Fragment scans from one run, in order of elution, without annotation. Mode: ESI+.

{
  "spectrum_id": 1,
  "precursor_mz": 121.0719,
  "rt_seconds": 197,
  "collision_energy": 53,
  "mz": [61.040],
  "int": [100]
}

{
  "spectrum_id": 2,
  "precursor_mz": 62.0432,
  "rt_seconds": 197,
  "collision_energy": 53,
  "mz": [62.043, 51.193],
  "int": [100, 2]
}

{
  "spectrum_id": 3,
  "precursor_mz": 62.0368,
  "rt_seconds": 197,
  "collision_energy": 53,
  "mz": [62.037, 54.006],
  "int": [100, 3]
}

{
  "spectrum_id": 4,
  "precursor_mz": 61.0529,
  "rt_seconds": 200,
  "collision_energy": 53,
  "mz": [61.040],
  "int": [100]
}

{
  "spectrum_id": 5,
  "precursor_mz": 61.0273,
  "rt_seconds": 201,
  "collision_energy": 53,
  "mz": [61.040],
  "int": [100]
}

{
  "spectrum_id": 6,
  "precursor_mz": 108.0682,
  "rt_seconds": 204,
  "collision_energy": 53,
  "mz": [92.005, 63.000],
  "int": [100, 77]
}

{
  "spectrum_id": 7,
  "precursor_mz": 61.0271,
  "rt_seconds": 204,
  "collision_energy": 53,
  "mz": [61.040, 61.084],
  "int": [100, 1]
}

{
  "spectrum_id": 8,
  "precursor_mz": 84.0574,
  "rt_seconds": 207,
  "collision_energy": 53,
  "mz": [56.050, 73.929, 67.993, 53.003],
  "int": [100, 33, 32, 30]
}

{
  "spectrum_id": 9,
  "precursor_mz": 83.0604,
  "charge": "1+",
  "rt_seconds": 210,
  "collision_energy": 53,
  "mz": [83.061, 63.819],
  "int": [100, 40]
}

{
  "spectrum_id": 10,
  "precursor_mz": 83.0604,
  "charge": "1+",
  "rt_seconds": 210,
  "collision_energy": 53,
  "mz": [56.050],
  "int": [100]
}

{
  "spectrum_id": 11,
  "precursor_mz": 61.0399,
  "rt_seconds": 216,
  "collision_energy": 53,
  "mz": [61.040, 51.819],
  "int": [100, 2]
}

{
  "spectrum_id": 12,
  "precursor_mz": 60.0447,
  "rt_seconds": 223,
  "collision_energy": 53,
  "mz": [60.081, 60.045],
  "int": [100, 9]
}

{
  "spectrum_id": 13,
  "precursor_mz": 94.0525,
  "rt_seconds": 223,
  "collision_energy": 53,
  "mz": [52.019, 92.001, 62.089],
  "int": [100, 57, 54]
}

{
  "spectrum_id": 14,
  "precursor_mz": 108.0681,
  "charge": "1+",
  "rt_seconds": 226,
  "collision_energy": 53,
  "mz": [92.004, 63.000, 51.913, 51.963],
  "int": [100, 91, 29, 28]
}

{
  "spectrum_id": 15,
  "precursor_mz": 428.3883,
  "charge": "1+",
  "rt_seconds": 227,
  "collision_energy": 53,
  "mz": [428.389, 92.004, 260.201, 91.054, 105.070, 110.096, 55.055, 91.999, 128.063, 224.237, 84.081, 153.070, 122.096, 67.054],
  "int": [100, 9, 8, 8, 5, 5, 4, 4, 4, 4, 4, 4, 3, 3]
}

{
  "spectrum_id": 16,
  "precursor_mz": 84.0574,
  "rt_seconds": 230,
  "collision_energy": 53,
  "mz": [56.050, 75.479, 80.163, 65.157, 51.395, 65.445, 62.109],
  "int": [100, 40, 38, 36, 36, 35, 33]
}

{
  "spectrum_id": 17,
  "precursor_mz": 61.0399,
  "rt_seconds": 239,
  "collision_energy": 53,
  "mz": [61.040, 54.355, 57.469],
  "int": [100, 5, 5]
}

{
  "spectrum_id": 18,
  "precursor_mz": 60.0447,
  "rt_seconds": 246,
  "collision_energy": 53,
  "mz": [60.081, 60.045],
  "int": [100, 10]
}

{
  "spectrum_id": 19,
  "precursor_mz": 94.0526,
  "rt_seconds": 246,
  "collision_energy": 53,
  "mz": [52.018, 86.051, 51.071],
  "int": [100, 65, 64]
}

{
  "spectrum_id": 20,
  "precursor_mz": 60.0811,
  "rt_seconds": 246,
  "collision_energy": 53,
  "mz": [60.081, 60.045],
  "int": [100, 11]
}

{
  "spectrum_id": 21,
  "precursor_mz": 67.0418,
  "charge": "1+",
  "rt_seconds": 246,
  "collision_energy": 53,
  "mz": [63.465, 56.920, 56.712, 59.009],
  "int": [100, 92, 85, 81]
}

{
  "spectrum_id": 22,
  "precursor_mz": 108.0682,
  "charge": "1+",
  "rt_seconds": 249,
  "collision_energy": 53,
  "mz": [92.002, 63.000, 52.941],
  "int": [100, 87, 29]
}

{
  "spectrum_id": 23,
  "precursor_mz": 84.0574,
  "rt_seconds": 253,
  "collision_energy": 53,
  "mz": [56.050, 55.948],
  "int": [100, 26]
}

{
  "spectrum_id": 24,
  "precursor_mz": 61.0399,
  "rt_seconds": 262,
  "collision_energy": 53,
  "mz": [61.040, 52.719, 56.430],
  "int": [100, 6, 6]
}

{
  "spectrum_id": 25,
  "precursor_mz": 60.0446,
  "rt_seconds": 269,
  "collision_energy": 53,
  "mz": [60.081, 60.045],
  "int": [100, 9]
}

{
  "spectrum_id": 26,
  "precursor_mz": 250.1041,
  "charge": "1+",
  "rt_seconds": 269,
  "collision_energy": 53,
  "mz": [114.066, 92.003, 106.937, 161.896, 56.037, 165.941],
  "int": [100, 10, 4, 4, 4, 3]
}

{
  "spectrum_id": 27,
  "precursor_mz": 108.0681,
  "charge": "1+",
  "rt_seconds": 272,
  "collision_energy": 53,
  "mz": [92.003, 63.000],
  "int": [100, 44]
}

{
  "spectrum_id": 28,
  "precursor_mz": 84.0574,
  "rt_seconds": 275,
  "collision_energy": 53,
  "mz": [56.050, 53.002, 80.903],
  "int": [100, 75, 49]
}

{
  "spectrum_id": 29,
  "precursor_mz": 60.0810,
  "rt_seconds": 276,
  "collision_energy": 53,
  "mz": [60.081, 60.045],
  "int": [100, 10]
}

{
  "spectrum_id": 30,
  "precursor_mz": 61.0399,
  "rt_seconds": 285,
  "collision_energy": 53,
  "mz": [61.040, 61.085],
  "int": [100, 44]
}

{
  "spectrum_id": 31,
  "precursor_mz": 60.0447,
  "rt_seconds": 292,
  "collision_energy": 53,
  "mz": [60.081, 60.045],
  "int": [100, 9]
}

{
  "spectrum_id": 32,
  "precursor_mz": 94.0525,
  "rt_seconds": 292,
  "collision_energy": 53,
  "mz": [52.019, 67.042, 59.991, 92.005, 52.905],
  "int": [100, 61, 60, 58, 53]
}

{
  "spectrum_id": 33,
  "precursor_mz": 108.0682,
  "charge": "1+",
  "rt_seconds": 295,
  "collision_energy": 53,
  "mz": [63.000, 105.053, 73.106, 99.071, 55.079],
  "int": [100, 39, 38, 35, 32]
}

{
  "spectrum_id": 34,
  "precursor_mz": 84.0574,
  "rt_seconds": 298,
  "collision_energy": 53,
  "mz": [56.050, 53.003, 77.089, 73.917],
  "int": [100, 46, 33, 30]
}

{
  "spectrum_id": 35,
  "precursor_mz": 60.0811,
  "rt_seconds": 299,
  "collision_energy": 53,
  "mz": [60.081, 60.045],
  "int": [100, 9]
}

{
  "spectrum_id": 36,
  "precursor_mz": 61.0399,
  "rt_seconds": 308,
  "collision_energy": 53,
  "mz": [61.040, 53.068],
  "int": [100, 9]
}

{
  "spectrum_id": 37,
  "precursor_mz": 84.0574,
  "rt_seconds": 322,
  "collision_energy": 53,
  "mz": [56.050, 57.944],
  "int": [100, 39]
}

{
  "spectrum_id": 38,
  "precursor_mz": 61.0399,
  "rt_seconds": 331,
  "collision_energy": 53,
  "mz": [61.040, 56.550, 56.229],
  "int": [100, 12, 11]
}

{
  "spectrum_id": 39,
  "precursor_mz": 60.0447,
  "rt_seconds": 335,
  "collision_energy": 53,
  "mz": [60.045, 55.924],
  "int": [100, 6]
}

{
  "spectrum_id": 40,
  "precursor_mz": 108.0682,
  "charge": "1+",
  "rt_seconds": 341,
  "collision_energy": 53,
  "mz": [92.001, 92.007, 63.000, 100.943],
  "int": [100, 66, 51, 30]
}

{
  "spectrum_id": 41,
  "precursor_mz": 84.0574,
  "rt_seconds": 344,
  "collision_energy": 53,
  "mz": [56.050, 56.067, 61.056],
  "int": [100, 72, 66]
}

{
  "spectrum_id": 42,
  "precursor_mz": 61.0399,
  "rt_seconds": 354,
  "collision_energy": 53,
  "mz": [61.040, 51.948, 56.488, 51.195, 50.170, 51.449],
  "int": [100, 8, 8, 8, 7, 7]
}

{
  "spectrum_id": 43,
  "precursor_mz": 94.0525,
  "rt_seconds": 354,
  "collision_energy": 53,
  "mz": [92.000, 92.006, 82.727, 66.273, 52.120, 54.203],
  "int": [100, 67, 42, 41, 32, 28]
}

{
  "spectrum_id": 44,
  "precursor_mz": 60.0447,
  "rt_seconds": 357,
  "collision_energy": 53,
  "mz": [60.045, 57.993],
  "int": [100, 4]
}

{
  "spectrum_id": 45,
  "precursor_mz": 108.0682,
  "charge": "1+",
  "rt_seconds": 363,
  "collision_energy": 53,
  "mz": [63.000, 79.114, 67.042],
  "int": [100, 39, 38]
}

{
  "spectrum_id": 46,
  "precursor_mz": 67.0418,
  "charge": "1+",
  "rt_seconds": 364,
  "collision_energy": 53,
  "mz": [56.120, 50.947, 50.528],
  "int": [100, 91, 83]
}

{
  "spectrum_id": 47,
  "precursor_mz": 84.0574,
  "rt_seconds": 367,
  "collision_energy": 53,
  "mz": [53.003, 56.050, 77.957],
  "int": [100, 97, 85]
}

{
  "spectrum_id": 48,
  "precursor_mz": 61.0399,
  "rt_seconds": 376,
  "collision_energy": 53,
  "mz": [61.040, 51.314, 54.379],
  "int": [100, 6, 5]
}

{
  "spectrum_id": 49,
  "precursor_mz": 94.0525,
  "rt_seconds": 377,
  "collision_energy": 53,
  "mz": [57.066],
  "int": [100]
}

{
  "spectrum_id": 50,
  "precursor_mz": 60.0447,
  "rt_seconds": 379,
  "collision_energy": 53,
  "mz": [60.081, 60.045],
  "int": [100, 25]
}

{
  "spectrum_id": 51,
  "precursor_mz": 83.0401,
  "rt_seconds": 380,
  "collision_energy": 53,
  "mz": [74.096, 77.724, 68.975, 56.678, 67.816, 52.400, 52.594],
  "int": [100, 94, 87, 85, 80, 74, 72]
}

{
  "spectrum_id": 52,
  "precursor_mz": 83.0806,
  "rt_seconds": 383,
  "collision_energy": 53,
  "mz": [77.712, 79.367, 54.405],
  "int": [100, 97, 91]
}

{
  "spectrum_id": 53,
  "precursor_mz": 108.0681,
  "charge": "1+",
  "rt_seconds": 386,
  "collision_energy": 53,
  "mz": [63.000, 103.997],
  "int": [100, 73]
}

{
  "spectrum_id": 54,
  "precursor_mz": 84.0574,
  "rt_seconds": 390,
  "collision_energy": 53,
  "mz": [56.050, 53.003],
  "int": [100, 53]
}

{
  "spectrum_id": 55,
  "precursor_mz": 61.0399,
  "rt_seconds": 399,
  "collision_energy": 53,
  "mz": [61.040, 54.005],
  "int": [100, 5]
}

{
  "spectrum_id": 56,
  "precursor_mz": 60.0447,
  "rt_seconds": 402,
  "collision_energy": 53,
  "mz": [60.045, 53.498, 51.918],
  "int": [100, 2, 2]
}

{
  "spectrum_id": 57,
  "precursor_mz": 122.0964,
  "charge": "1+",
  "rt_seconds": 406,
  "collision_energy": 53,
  "mz": [105.070, 79.054, 103.054, 95.049, 122.096, 105.045, 92.005, 75.076],
  "int": [100, 15, 11, 9, 7, 4, 4, 3]
}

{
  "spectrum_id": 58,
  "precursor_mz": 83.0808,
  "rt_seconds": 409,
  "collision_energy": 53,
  "mz": [53.544, 58.048, 57.444],
  "int": [100, 100, 100]
}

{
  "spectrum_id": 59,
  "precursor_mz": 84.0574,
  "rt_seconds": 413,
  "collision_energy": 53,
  "mz": [53.002, 56.050, 82.078],
  "int": [100, 56, 30]
}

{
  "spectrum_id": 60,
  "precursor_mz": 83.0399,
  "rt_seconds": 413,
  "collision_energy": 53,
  "mz": [74.097, 79.494, 58.006, 64.441],
  "int": [100, 74, 73, 72]
}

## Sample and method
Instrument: Thermo Q Exactive Orbitrap
Sample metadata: run type: pooled QC; treatment group: Quality Control; material: Duodenum; chromatography: HILIC; Merck SeQuant ZIC-HILIC (150 x 2.1 mm, 5 µm); sample source: Quality Control
Dataset: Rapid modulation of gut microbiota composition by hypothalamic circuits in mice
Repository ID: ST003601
